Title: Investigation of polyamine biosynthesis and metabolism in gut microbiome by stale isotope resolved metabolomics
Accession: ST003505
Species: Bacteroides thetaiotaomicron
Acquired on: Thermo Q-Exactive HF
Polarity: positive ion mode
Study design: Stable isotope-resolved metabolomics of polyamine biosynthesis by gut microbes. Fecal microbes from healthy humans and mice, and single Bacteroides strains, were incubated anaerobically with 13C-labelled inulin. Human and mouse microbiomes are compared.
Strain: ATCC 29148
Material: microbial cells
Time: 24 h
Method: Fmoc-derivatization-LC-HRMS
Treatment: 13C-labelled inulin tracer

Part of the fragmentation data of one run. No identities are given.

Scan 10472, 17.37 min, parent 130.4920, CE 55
strong (>30%): 97.008 78.998
medium (5-30%): 120.024 60.987
weak (<5%): 102.014 71.930 88.113 125.003 72.938 125.961

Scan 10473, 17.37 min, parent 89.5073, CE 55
strong (>30%): 68.953 87.005 72.938
medium (5-30%): 56.966 78.000 72.045 55.935
weak (<5%): 60.958 67.953 71.930 79.019 78.998 70.942 88.005

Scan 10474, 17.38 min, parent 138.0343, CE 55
strong (>30%): 55.935 128.951 68.998 69.034 138.034 90.925 115.971
medium (5-30%): 91.055

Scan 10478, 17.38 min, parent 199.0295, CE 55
strong (>30%): 174.985 125.003 97.008 106.992
medium (5-30%): 78.998 176.014 175.984 156.974 176.981 148.019 130.008 120.024 74.097
weak (<5%): 194.024

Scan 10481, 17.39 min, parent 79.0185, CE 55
strong (>30%): 56.966
medium (5-30%): 76.516 67.511 72.938 60.987 58.505 63.999
weak (<5%): 71.212 74.169 68.301 74.976 50.065 68.350 71.168

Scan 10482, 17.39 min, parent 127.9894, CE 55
strong (>30%): 118.035 55.935 124.019 86.957
medium (5-30%): 105.956 84.081 73.069

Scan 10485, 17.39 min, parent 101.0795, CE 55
strong (>30%): 97.008 78.998
medium (5-30%): 60.987 101.080 58.030
weak (<5%): 69.034

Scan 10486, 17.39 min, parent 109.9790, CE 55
strong (>30%): 68.953
medium (5-30%): 105.004 86.993 100.025 67.952
weak (<5%): 67.936 106.977 67.055 108.040 68.983 97.008

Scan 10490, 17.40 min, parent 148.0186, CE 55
strong (>30%): 138.034 64.928 123.965 65.039 121.029
medium (5-30%): 148.018 111.044 58.921 78.031 109.865

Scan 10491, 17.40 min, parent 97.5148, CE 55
strong (>30%): 56.966 55.935
medium (5-30%): 68.953 72.938 87.005 56.943 63.951 65.947

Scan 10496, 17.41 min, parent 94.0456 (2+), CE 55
strong (>30%): 148.969 130.958 91.002 121.958 150.966
medium (5-30%): 123.955 132.955 171.985 92.000 102.510 104.908 80.932 71.030 91.482

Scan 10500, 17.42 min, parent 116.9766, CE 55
strong (>30%): 97.008
medium (5-30%): 78.998 59.074 58.066 70.066 74.938
weak (<5%): 92.949 76.934 88.040 60.987 106.992 94.944 111.024 115.054

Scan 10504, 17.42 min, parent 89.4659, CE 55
strong (>30%): 68.953 87.005 72.938
medium (5-30%): 67.953 56.966 77.999
weak (<5%): 72.045 55.935 60.959 86.007 70.943 71.930 79.019 74.998

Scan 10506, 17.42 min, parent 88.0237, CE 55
strong (>30%): 67.952 70.066 86.007 88.022

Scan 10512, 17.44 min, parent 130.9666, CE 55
strong (>30%): 97.008 78.998
medium (5-30%): 120.024 60.987 71.930
weak (<5%): 125.961 107.951 102.013 99.004 89.940 122.020 121.027 88.113 125.003

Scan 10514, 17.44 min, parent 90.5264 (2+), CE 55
strong (>30%): 113.964 68.953 87.005
medium (5-30%): 131.975 72.938 56.966 98.513 115.964 108.959 154.990
weak (<5%): 96.010 77.245 97.010 55.935

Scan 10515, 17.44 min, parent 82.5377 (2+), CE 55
strong (>30%): 71.030 56.966
medium (5-30%): 80.035 82.538 100.025 67.511 76.516 72.029 148.969 71.530 121.958 58.505 55.055 91.543

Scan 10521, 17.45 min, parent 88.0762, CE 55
strong (>30%): 88.076
weak (<5%): 70.066 66.952 73.919

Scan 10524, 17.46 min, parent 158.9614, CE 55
strong (>30%): 97.008 125.003 78.998 106.992
medium (5-30%): 120.024
weak (<5%): 130.008 60.987 148.019 55.935 63.003 102.014 72.938

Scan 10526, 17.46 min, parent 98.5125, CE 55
strong (>30%): 56.966 68.953
medium (5-30%): 72.938 87.005 56.943 90.948 96.010 71.071 55.935
weak (<5%): 71.027

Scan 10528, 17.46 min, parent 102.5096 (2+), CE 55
strong (>30%): 97.008 78.998
medium (5-30%): 120.024 60.987

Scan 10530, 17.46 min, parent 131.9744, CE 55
strong (>30%): 97.008 122.020 99.004
medium (5-30%): 78.998 120.024 71.930 107.951 90.904 125.961 104.908 60.987 72.938 80.932 89.940

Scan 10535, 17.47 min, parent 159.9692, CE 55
strong (>30%): 97.008 138.034 125.003
medium (5-30%): 78.998 106.992 120.024 55.935 72.938 113.964 126.006 90.948 131.974 127.007 107.996

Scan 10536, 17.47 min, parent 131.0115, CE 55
strong (>30%): 97.008
medium (5-30%): 120.024 78.998
weak (<5%): 60.987 71.930 122.020 107.951 125.961 102.014 99.004 89.940 88.113 72.938 80.932

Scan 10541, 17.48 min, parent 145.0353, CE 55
strong (>30%): 121.967 62.930 122.020 97.008
medium (5-30%): 103.956 84.960 78.998 140.030 60.987 145.036 120.024
weak (<5%): 121.008 56.966 90.881

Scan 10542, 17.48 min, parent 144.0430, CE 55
strong (>30%): 97.008 120.024 138.034 121.967 78.998
medium (5-30%): 62.930 122.020 84.960 60.987 102.014 121.008 102.971 121.027
weak (<5%): 103.956

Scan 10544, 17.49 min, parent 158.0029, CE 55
strong (>30%): 97.008 125.003 78.998 106.992
medium (5-30%): 120.024
weak (<5%): 130.008 60.987 148.019 102.013 63.003

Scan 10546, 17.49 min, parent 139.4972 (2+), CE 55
strong (>30%): 116.967 174.985 116.972 98.898 111.969
medium (5-30%): 80.946 129.979 157.935 70.943 54.948 57.936 88.953 74.097 156.987

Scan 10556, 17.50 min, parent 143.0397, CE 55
strong (>30%): 120.024 97.008 138.034 78.998
medium (5-30%): 102.014 55.043 96.963 60.987 119.100 58.079 52.997

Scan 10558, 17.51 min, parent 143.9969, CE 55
strong (>30%): 97.008 120.024 121.967 138.034 84.960 122.019 62.930
medium (5-30%): 73.895 126.163

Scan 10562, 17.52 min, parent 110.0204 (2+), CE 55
strong (>30%): 68.953
medium (5-30%): 68.453 105.004 107.476 86.993 100.025 98.471 67.953 116.482
weak (<5%): 128.020 154.907 82.014 209.276 96.531

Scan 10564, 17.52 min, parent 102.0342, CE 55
strong (>30%): 97.008 78.998
medium (5-30%): 60.987

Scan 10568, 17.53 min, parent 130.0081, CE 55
strong (>30%): 97.008 78.998
medium (5-30%): 120.024 60.987
weak (<5%): 102.014 125.003 71.930

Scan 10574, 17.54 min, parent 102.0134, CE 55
strong (>30%): 97.008 78.998
medium (5-30%): 60.987
weak (<5%): 102.014

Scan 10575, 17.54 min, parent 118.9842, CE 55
strong (>30%): 58.066 97.008 59.074 91.055
medium (5-30%): 68.953 78.998 60.987 76.934 102.014
weak (<5%): 94.944 77.992

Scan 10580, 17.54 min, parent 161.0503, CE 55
strong (>30%): 138.034
medium (5-30%): 161.050 97.008 120.024
weak (<5%): 78.998 114.971 155.900 84.960 139.038 137.987 60.987 127.007

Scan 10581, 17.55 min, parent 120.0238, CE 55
strong (>30%): 97.008 120.024 71.250
medium (5-30%): 77.434 65.747 58.719 71.184 68.475 71.300 71.223 68.286 68.361 77.509 74.169

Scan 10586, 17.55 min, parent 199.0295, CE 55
strong (>30%): 174.985 125.003 97.008
medium (5-30%): 106.992 176.014 175.985 78.998 156.975 176.981 148.019
weak (<5%): 74.097 120.024 139.018 130.008

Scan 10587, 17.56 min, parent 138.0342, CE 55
strong (>30%): 55.935 114.971 115.971 71.069 128.951 71.025 74.024 91.055 93.070 74.007 107.889 66.883 93.125 91.104

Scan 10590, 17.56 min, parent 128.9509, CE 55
strong (>30%): 97.008
medium (5-30%): 120.024 78.998
weak (<5%): 60.987 102.014 125.003 111.024 99.012

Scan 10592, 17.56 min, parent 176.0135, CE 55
strong (>30%): 125.003 97.008 106.992 78.998
medium (5-30%): 157.904 148.018 148.055 138.034 120.024 166.029 130.008 166.065
weak (<5%): 176.013 158.003

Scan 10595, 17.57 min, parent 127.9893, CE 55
strong (>30%): 55.935 124.019 118.035 67.936 69.935 85.051 123.966 82.066
medium (5-30%): 70.988

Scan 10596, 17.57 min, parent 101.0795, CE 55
strong (>30%): 97.008 78.998
medium (5-30%): 60.987 101.079 58.030
weak (<5%): 69.034 99.012

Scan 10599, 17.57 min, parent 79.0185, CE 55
strong (>30%): 56.966
medium (5-30%): 76.516 67.511 60.987 72.938
weak (<5%): 58.505 60.045 74.224 68.222 65.698 58.575 63.735 74.243 74.711

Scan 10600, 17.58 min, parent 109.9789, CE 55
strong (>30%): 68.953
medium (5-30%): 105.004 100.025 86.993 67.952
weak (<5%): 67.055 87.005 67.936 68.983 106.005 82.015 106.977 71.065 108.039

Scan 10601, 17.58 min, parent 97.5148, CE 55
strong (>30%): 56.966 68.953 55.935 72.938 87.005
medium (5-30%): 56.943 90.948 67.952 73.992 82.062 91.971

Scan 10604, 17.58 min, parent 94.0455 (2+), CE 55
strong (>30%): 148.969 130.958 91.002 121.958 150.966
medium (5-30%): 92.000 171.985 132.955 102.510 123.955 67.055 71.030 91.482 104.908

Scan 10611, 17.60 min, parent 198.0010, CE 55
strong (>30%): 174.985
medium (5-30%): 198.001 156.975 125.003 97.008
weak (<5%): 153.070 106.992 152.062 175.985 192.996 78.998 141.070 179.990 176.014

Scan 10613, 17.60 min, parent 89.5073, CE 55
strong (>30%): 68.953 87.005 72.938
medium (5-30%): 56.966 72.045 78.000 55.935 60.959 67.953
weak (<5%): 71.930 86.007 79.019 77.958

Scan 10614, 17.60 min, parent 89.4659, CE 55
strong (>30%): 68.953 87.005 72.938
medium (5-30%): 56.966 77.999 72.045 60.959 55.935 67.952
weak (<5%): 86.007 71.930 79.018 70.943 70.929

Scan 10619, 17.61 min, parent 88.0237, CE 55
strong (>30%): 67.453 88.022 70.066

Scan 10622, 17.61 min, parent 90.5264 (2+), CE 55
strong (>30%): 113.964 68.953 87.005 131.974
medium (5-30%): 72.938 56.966 96.010 76.516 108.959 115.965
weak (<5%): 154.990 65.683 98.512 68.298

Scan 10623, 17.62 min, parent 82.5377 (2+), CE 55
strong (>30%): 71.030 56.966
medium (5-30%): 80.035 100.025 82.538 67.511 72.029 76.516 80.932 62.025 148.969 121.958 118.035
weak (<5%): 55.055

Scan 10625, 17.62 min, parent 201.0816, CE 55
strong (>30%): 155.900
medium (5-30%): 160.055 178.066 97.008 176.982 178.030
weak (<5%): 131.975 84.960 155.975 173.911 132.959 201.082 182.903 173.039

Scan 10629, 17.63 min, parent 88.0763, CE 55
strong (>30%): 88.076
weak (<5%): 67.952 68.453 70.066

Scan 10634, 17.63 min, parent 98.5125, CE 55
strong (>30%): 56.966 68.953 87.005
medium (5-30%): 72.938 56.943 90.948 96.010 55.935 63.016 52.893 78.000

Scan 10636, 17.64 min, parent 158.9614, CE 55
strong (>30%): 97.008 125.003 78.998 106.992
medium (5-30%): 120.024
weak (<5%): 130.008 60.987 148.019 55.935 72.938 102.013 90.948 126.006 113.964

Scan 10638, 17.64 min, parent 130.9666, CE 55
strong (>30%): 97.008
medium (5-30%): 78.998 120.024 60.987
weak (<5%): 71.930 107.951 102.014 125.961 125.003 122.020 130.966 88.113 72.938 80.932

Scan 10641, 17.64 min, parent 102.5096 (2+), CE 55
strong (>30%): 97.008 78.998
medium (5-30%): 120.024 60.987

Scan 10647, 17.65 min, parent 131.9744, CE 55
strong (>30%): 97.008 122.020 99.004
medium (5-30%): 71.930 78.998 107.951 120.024 125.961 104.908 90.904 72.938 89.941 60.987
weak (<5%): 90.948
